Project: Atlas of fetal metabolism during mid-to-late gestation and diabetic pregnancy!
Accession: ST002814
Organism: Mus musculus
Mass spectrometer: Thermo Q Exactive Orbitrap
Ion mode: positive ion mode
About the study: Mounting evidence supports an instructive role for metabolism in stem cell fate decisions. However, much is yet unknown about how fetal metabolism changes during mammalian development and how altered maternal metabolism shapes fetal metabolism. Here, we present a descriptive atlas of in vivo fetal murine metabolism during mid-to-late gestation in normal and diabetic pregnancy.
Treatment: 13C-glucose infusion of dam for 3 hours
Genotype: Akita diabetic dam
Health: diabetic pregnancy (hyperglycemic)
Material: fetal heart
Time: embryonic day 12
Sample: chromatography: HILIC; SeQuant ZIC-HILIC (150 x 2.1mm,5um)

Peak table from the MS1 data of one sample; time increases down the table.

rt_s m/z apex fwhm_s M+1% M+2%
1073 202.9212 1.1e5 51 - -
1073 140.9712 7.2e4 71 - -
1073 226.9359 7.0e4 41 15 15
1073 268.8925 6.5e4 37 - -
1073 180.9636 3.8e4 37 - -
1073 296.0505 2.9e4 58 - -
1073 184.9196 2.8e4 44 - -
1073 212.0749 7.5e3 31 - -
1073 294.9220 6.7e3 24 - -
1073 306.9139 6.5e3 14 - -
1073 266.9217 6.3e3 34 - -
1073 304.9251 5.4e3 27 - -
1073 187.1325 5.2e3 68 - -
1073 342.1688 4.9e3 30 - -
1077 484.8940 6.3e4 27 - -
1077 292.9073 5.4e4 34 15 -
1077 206.9430 5.0e4 41 - -
1077 308.8848 3.9e4 27 - -
1077 250.9324 3.1e4 44 - -
1077 362.0220 2.5e4 37 - -
1077 226.9037 2.3e4 31 - -
1077 340.0402 2.0e4 55 - -
1077 212.0544 1.5e4 20 - -
1077 424.0223 1.4e4 34 - -
1077 204.9222 1.1e4 34 - -
1077 212.0687 9.6e3 34 - -
1077 290.8834 8.8e3 20 - -
1077 352.8746 7.6e3 24 - -
1077 334.8729 7.6e3 24 - -
1077 158.2174 7.5e3 44 - -
1077 310.9117 6.9e3 27 - -
1077 378.9039 6.3e3 20 - -
1077 242.9135 6.0e3 13 - -
1080 212.0904 1.1e5 17 - -
1080 212.1274 6.1e4 31 - -
1080 358.8789 4.0e4 24 - -
1080 312.9063 3.4e4 21 - -
1080 398.8716 3.0e4 21 - -
1080 464.8431 2.9e4 21 - -
1080 374.8561 2.6e4 24 - -
1080 378.8781 2.4e4 21 - -
1080 402.0146 2.2e4 27 - -
1080 286.9275 1.9e4 21 - -
1080 356.8962 1.9e4 24 - -
1080 414.8485 1.7e4 24 - -
1080 266.8961 1.6e4 20 - -
1080 158.1865 1.5e4 54 - -
1080 530.8125 1.5e4 17 - -
1080 546.7916 1.3e4 21 - -
1080 440.8781 1.0e4 17 - -
1080 480.8193 7.7e3 17 - -
1080 590.8315 5.7e3 14 - -
1080 168.0434 5.1e3 82 - -
1080 216.1590 4.3e3 41 - -
1083 159.1621 1.7e4 65 - -
1083 444.8500 1.7e4 17 - -
1083 570.8085 9.8e3 17 - -
1083 506.8499 8.3e3 14 - -
1083 162.0450 5.7e3 102 - -
1083 335.1567 5.4e3 30 - -
1083 183.1377 4.3e3 34 - -
1087 202.1547 1.5e4 76 - -
1087 562.8150 7.3e3 17 - -
1087 174.1486 6.3e3 369 - -
1090 216.0659 2.1e4 103 - -
1090 158.1430 1.4e4 58 - -
1090 623.8269 1.2e4 24 - -
1090 622.3563 9.3e3 20 - -
1090 141.1383 8.7e3 58 - -
1090 604.8057 7.2e3 21 - -
1090 854.7930 6.6e3 20 - -
1090 94.0654 4.8e3 34 - -
1094 782.7735 2.0e4 42 - -
1094 759.3200 1.6e4 28 65 -
1094 706.3382 1.2e4 27 - -
1094 633.3468 1.2e4 27 - -
1094 969.2762 1.1e4 20 - -
1094 537.8726 8.4e3 24 - -
1097 89.1077 1.2e5 270 6 -
1097 674.8366 7.7e4 31 10 -
1097 705.8368 5.8e4 31 - -
1097 811.8006 5.1e4 31 12 -
1097 926.7834 4.5e4 28 - -
1097 906.7739 4.2e4 31 - -
1097 590.8544 3.9e4 38 - -
1097 789.8191 3.3e4 31 - -
1097 72.0813 3.1e4 267 - -
1097 831.8105 2.8e4 31 - -
1097 696.8189 2.7e4 31 - -
1097 559.8545 2.5e4 35 - -
1097 636.7917 2.1e4 34 - -
1097 717.3291 1.6e4 31 120 -
1097 843.3020 1.5e4 27 68 -
1097 833.7816 1.4e4 24 - -
1097 168.9371 1.3e4 24 - -
1097 812.3021 1.2e4 24 52 -
1097 257.0987 1.1e4 31 - -
1097 938.2763 1.1e4 27 - -
1097 959.7553 9.8e3 20 - -
1097 896.2838 9.3e3 24 - -
1097 790.3211 9.1e3 17 - -
1097 158.1878 7.6e3 55 - -
1097 886.7644 6.8e3 14 - -
1097 802.7820 6.4e3 14 - -
1097 84.0812 5.9e3 78 - -
1100 800.8098 1.3e5 31 13 -
1100 884.7921 1.1e5 31 16 -
1100 570.8454 9.6e4 38 9 -
1100 446.8450 9.3e4 38 - -
1100 694.8456 7.7e4 38 10 -
1100 116.0819 6.6e4 41 - -
1100 968.7744 6.2e4 31 21 -
1100 738.8093 5.8e4 31 - -
1100 842.8011 5.8e4 28 18 -
1100 663.8456 5.5e4 31 13 -
1100 676.8091 5.5e4 38 - -
1100 727.8184 5.3e4 31 - -
1100 128.9919 5.1e4 21 - -
1100 778.8278 4.9e4 38 - -
1100 643.8365 4.4e4 31 - -
1100 853.7916 4.2e4 28 - -
1100 747.8278 4.2e4 31 - -
1100 614.8098 3.6e4 34 - -
1100 552.8091 3.5e4 38 - -
1100 698.7913 3.4e4 38 - -
1100 873.8013 2.8e4 31 - -
1100 780.8005 2.6e4 27 - -
1100 579.8637 2.6e4 38 - -
1100 862.8102 2.3e4 38 - -
1100 864.7823 2.3e4 31 - -
1100 946.7930 2.3e4 31 - -
1100 760.7912 2.3e4 31 - -
1100 990.7561 2.1e4 31 - -
1100 166.9745 2.1e4 28 - -
1100 612.8361 2.0e4 31 - -
1100 169.0035 1.8e4 17 - -
1100 928.7555 1.7e4 28 - -
1100 665.8181 1.6e4 31 - -
1100 885.2935 1.6e4 24 102 -
1100 707.8093 1.5e4 27 - -
1100 749.7993 1.4e4 24 - -
1100 592.8004 1.4e4 31 - -
1100 581.8358 1.3e4 24 - -
1100 720.7728 1.2e4 34 - -
1100 686.3289 1.2e4 24 - -
1100 539.8448 1.2e4 27 - -
1100 854.2931 1.0e4 24 - -
1100 644.3382 9.0e3 31 - -
1100 497.8544 7.8e3 20 - -
1100 874.3029 7.1e3 17 - -
1100 88.0582 6.7e3 277 - -
1104 402.8812 1.8e5 38 7 -
1104 252.9275 1.7e5 21 - -
1104 632.8456 1.6e5 38 11 -
1104 716.8275 1.4e5 38 13 -
1104 548.8635 1.4e5 38 9 -
1104 464.8814 1.3e5 34 6 -
1104 486.8633 1.3e5 38 7 -
1104 380.8734 1.2e5 38 - -
1104 424.8631 1.1e5 38 - -
1104 610.8636 9.0e4 38 8 -
1104 654.8274 8.3e4 38 10 -
1104 208.9380 7.5e4 27 - -
1104 758.8187 7.0e4 31 14 -
1104 442.8995 6.9e4 31 - -
1104 105.0425 5.4e4 31 - -
1104 822.7916 5.2e4 31 - -
1104 769.8095 4.8e4 31 - -
1104 685.8274 4.7e4 31 - -
1104 621.8546 4.5e4 38 - -
1104 592.8270 4.5e4 38 - -
1104 508.8453 4.3e4 38 - -
1104 895.7835 4.0e4 28 - -
1104 601.8453 3.8e4 31 - -
1104 212.0324 3.5e4 28 - -
1104 486.8374 3.4e4 38 - -
1104 937.7742 3.2e4 31 - -
1104 979.7658 2.9e4 31 - -
1104 530.8284 2.9e4 34 - -
1104 948.7636 2.1e4 24 - -
1104 675.3380 1.7e4 31 47 -
1104 405.1982 1.7e4 38 - -
1104 104.0084 1.6e4 24 - -
1104 875.7737 1.6e4 24 - -
1104 791.7910 1.5e4 28 - -
1104 801.3111 1.4e4 28 127 -
1104 957.7842 1.4e4 20 - -
1104 728.3196 1.3e4 24 - -
1104 770.3108 1.2e4 27 - -
1104 186.9562 1.2e4 24 - -
1104 664.3469 1.1e4 27 65 -
1104 844.7739 1.1e4 27 - -
1104 517.8634 1.1e4 31 - -
1104 658.7725 1.1e4 28 - -
1104 165.0117 9.9e3 31 - -
1104 980.2662 8.6e3 24 - -
1104 70.3157 7.1e3 24 - -
1104 79.6470 6.9e3 20 - -
1104 832.3118 6.6e3 20 - -
1104 826.7364 6.5e3 17 - -
1104 209.9721 6.4e3 14 - -
1107 128.9368 7.2e4 31 - -
1107 128.9685 7.1e4 24 - -
1107 128.9583 5.8e4 21 - -
1107 147.9978 4.0e4 24 - -
1107 128.9573 3.9e4 27 - -
1107 168.9687 3.0e4 27 - -
1107 128.9446 1.5e4 17 - -
1107 128.9633 1.2e4 14 - -
1107 211.9513 1.1e4 14 - -
1107 314.9016 1.1e4 31 - -
1107 804.7552 1.1e4 34 - -
1107 143.9845 1.0e4 35 - -
1107 718.7996 8.2e3 20 - -
1107 602.3471 7.2e3 17 - -
1107 634.8185 6.7e3 20 - -
1107 506.8723 5.8e3 24 - -
1111 128.9328 1.5e4 31 - -
1114 861.7786 1.4e4 14 - -
1114 808.7971 1.4e4 14 - -
1118 290.8832 9.0e4 18 - -
1118 542.8554 5.8e4 18 - -
1118 356.8546 5.0e4 18 - -
1118 648.8193 4.4e4 14 - -
1118 732.8010 4.4e4 14 - -
1118 564.8372 4.1e4 14 - -
1118 396.8472 3.1e4 14 - -
1118 418.8551 3.0e4 18 - -
1118 502.8372 2.8e4 14 - -
1118 268.9013 2.6e4 18 - -
1118 480.8553 2.3e4 18 - -
1118 626.8375 2.3e4 14 - -
1118 586.8190 2.2e4 14 - -
1118 462.8184 2.2e4 14 - -
1118 458.8732 1.7e4 14 - -
1118 200.2005 6.0e3 21 - -
1121 312.8909 1.0e5 18 - -
1121 334.8728 8.3e4 18 - -
1121 396.8731 5.4e4 18 - -
1121 290.9091 4.3e4 24 - -
1121 228.9092 4.2e4 24 - -
1121 186.9176 3.3e4 28 - -
1121 374.8912 3.0e4 18 - -
1121 224.9118 2.0e4 28 - -
1121 252.8891 1.4e4 14 - -
1121 84.9116 1.3e4 25 - -
1121 144.9325 1.0e4 17 - -
1121 185.1532 6.7e3 14 - -
1125 350.8467 5.9e4 18 - -
1125 306.8571 5.6e4 21 - -
1125 558.8293 4.3e4 14 - -
1125 412.8469 3.7e4 18 - -
1125 596.7853 3.4e4 14 - -
1125 372.8285 3.0e4 14 - -
1125 412.8211 1.6e4 14 - -
1125 474.8473 1.6e4 14 - -
1125 658.7846 1.3e4 14 - -
1125 112.9798 1.3e4 28 - -
1125 218.8952 8.3e3 14 - -
1125 78.9484 6.4e3 21 - -
1128 266.8647 1.5e5 24 - -
1128 328.8648 7.6e4 24 - -
1128 574.8033 4.0e4 17 - -
1128 268.8627 2.2e4 24 - -
1128 212.1029 2.0e4 32 - -
1128 512.8032 1.9e4 17 - -
1128 696.7409 1.9e4 10 - -
1128 388.8024 1.8e4 21 - -
1128 390.8651 1.8e4 21 - -
1128 796.6967 1.8e4 14 - -
1128 160.8926 1.4e4 24 - -
1128 450.8029 1.3e4 21 - -
1128 144.9207 1.3e4 17 - -
1128 430.8186 1.1e4 21 - -
1128 330.8626 1.0e4 17 - -
1128 550.7582 9.7e3 17 - -
1132 306.8829 5.5e4 27 - -
1132 366.8206 4.4e4 24 - -
1132 590.7769 4.3e4 27 - -
1132 428.8209 4.1e4 24 - -
1132 612.7588 2.5e4 17 - -
1132 712.7144 2.2e4 21 - -
1132 144.9459 2.0e4 21 - -
1132 490.8209 1.8e4 21 - -
1132 812.6705 1.7e4 21 - -
1132 466.7767 1.3e4 27 - -
1132 566.7327 1.2e4 41 - -
1132 650.7145 1.2e4 21 - -
1132 160.9065 1.2e4 17 - -
1132 674.7580 1.2e4 24 - -
1132 368.8183 9.4e3 24 - -
1132 308.8808 9.3e3 21 - -
1132 246.8813 9.1e3 17 - -
1132 774.7137 9.0e3 14 - -
1132 659.7324 8.7e3 14 - -
1132 324.8289 8.1e3 24 - -
1135 282.8386 1.9e5 27 - -
1135 122.9454 1.5e5 31 - -
1135 344.8387 9.4e4 31 - -
1135 202.8915 6.5e4 27 - -
1135 244.8829 5.4e4 24 - -
1135 80.9542 4.9e4 31 - -
1135 382.7945 4.8e4 45 - -
1135 322.8310 4.4e4 27 - -
1135 262.8549 4.0e4 24 - -
1135 284.8367 3.8e4 31 - -
1135 628.7328 3.4e4 35 - -
1135 728.6884 2.8e4 34 28 41
1135 406.8390 2.5e4 27 - -
1135 544.7510 2.5e4 55 - -
1135 506.7951 2.5e4 45 - -
1135 608.7488 2.2e4 41 - -
1135 421.1720 2.1e4 76 - -
1135 346.8365 2.1e4 31 - -
1135 528.7770 1.9e4 31 - -
1135 404.7765 1.8e4 45 - -
1135 94.9400 1.8e4 31 - -
1135 164.8972 1.7e4 24 - -
1135 592.7747 1.6e4 27 - -
1135 222.9013 1.5e4 24 - -
1135 690.7323 1.5e4 27 - -
1135 446.7924 1.5e4 41 - -
1135 124.9436 1.3e4 27 - -
1135 912.6267 1.2e4 21 - -
1135 630.7317 1.2e4 31 - -
1135 424.8107 1.1e4 55 - -
1135 250.0932 1.1e4 65 - -
1135 850.6256 9.9e3 17 - -
1135 790.6884 9.7e3 31 - -
1135 78.9638 9.3e3 17 - -
1135 245.9783 9.2e3 41 - -
1135 340.8031 9.1e3 41 - -
1135 240.8857 8.7e3 55 - -
1135 830.6420 8.4e3 28 - -
1135 678.7086 7.5e3 24 - -
1135 81.0175 6.8e3 248 - -
1135 118.1003 6.7e3 252 - -
1135 508.7930 6.7e3 34 - -
1135 814.6686 6.2e3 14 - -
1139 260.8568 1.9e5 24 - -
1139 298.8125 1.6e5 58 - -
1139 322.8569 1.1e5 24 - -
1139 360.8126 9.4e4 58 - -
1139 218.8652 7.9e4 24 - -
1139 277.0940 6.7e4 76 13 -
1139 238.8749 6.4e4 24 - -
1139 140.9172 5.4e4 27 - -
1139 444.7947 5.1e4 45 - -
1139 300.8105 4.5e4 58 - -
1139 79.9901 4.0e4 27 - -
1139 338.8049 3.3e4 58 - -
1139 362.8104 3.3e4 58 - -
1139 324.8547 2.5e4 24 - -
1139 160.8940 2.1e4 21 - -
1139 160.8954 2.0e4 17 - -
1139 160.8803 1.8e4 24 - -
1139 160.8463 1.6e4 24 - -
1139 706.7059 1.6e4 48 - -
1139 828.6449 1.5e4 34 - -
1139 384.7923 1.4e4 41 - -
1139 420.7506 1.2e4 62 - -
1139 766.6431 1.2e4 38 - -
1139 582.7064 1.1e4 51 - -
1139 98.9261 1.1e4 20 - -
1139 666.6882 9.6e3 38 - -
1139 675.7060 9.2e3 34 - -
1139 708.7055 8.8e3 35 - -
1139 300.2009 8.7e3 607 - -
1139 687.6961 8.5e3 24 - -
1139 787.6526 7.9e3 17 - -
1139 136.9459 6.4e3 17 - -
1142 276.8307 1.5e5 55 - -
1142 232.8411 8.5e4 58 - -
1142 338.8308 8.0e4 55 - -
1142 243.9799 7.0e4 58 - -
1142 606.7509 5.0e4 51 - -
1142 278.8288 4.1e4 55 - -
1142 422.8128 3.6e4 55 - -
1142 644.7066 3.6e4 51 27 43
1142 180.8710 3.1e4 27 - -
1142 398.7689 3.0e4 58 - -
1142 340.8287 2.6e4 65 - -
1142 234.8393 2.3e4 51 - -
1142 354.7786 2.2e4 58 - -
1142 160.8774 1.9e4 38 - -
1142 462.7667 1.6e4 58 - -
1142 176.8480 1.6e4 24 - -
1142 94.9542 1.6e4 20 - -
1142 176.8670 1.4e4 21 - -
1142 94.9194 1.4e4 27 - -
1142 240.8728 1.3e4 20 - -
1142 482.7512 1.3e4 41 - -
1142 524.7668 1.2e4 55 - -
1142 400.7669 1.2e4 52 - -
1142 94.9330 1.0e4 20 - -
1142 546.7487 9.9e3 48 - -
1142 636.7186 9.0e3 24 - -
1142 930.5992 7.8e3 31 - -
1142 686.6960 7.4e3 21 - -
1145 288.0058 7.7e4 65 - -
